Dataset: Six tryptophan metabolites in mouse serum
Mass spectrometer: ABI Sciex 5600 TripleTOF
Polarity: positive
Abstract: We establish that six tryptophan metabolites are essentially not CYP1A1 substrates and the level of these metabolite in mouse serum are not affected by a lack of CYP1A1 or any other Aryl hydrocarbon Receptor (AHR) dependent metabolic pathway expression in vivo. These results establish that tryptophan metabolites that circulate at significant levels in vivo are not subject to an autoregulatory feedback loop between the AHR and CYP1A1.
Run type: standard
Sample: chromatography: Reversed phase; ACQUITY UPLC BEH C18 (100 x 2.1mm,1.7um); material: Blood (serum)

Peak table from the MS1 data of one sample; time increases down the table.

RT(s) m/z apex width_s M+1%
539 341.0928 1.6e2 24 -
539 262.8587 1.1e2 21 -
539 221.1155 1.1e2 43 -
539 481.2598 9.3e1 10 -
539 412.2883 8.6e1 17 -
539 383.2030 8.3e1 17 -
539 112.0052 6.7e1 24 -
539 187.9231 5.8e1 24 -
539 84.4971 3.9e1 21 -
542 279.0920 1.1e2 26 -
542 437.2350 9.0e1 29 -
542 253.1811 7.0e1 26 -
544 307.1525 7.9e1 14 -
544 144.9859 7.1e1 24 -
544 94.9651 6.0e1 36 -
544 153.0910 5.2e1 29 -
544 121.9682 4.7e1 29 -
547 222.1471 1.8e2 17 -
547 223.1315 9.7e1 40 -
547 369.3532 6.5e1 17 -
547 134.0806 5.7e1 26 -
549 350.0667 1.7e2 10 -
549 281.1372 1.6e2 12 -
549 278.8981 1.3e2 19 -
549 195.1236 1.3e2 24 -
549 235.1688 1.1e2 31 -
549 123.0984 7.9e1 55 -
549 101.9630 7.7e1 24 -
549 441.2992 7.2e1 21 -
549 185.9226 7.1e1 38 -
549 205.0860 6.6e1 38 -
549 397.2283 6.1e1 14 -
551 335.1261 6.9e2 211 -
551 415.2367 3.6e2 14 -
551 255.1205 2.5e2 97 -
551 785.5841 2.2e2 12 -
551 369.1916 1.9e2 36 -
551 207.1359 1.9e2 21 -
551 358.2001 1.8e2 31 -
551 309.1669 1.7e2 52 -
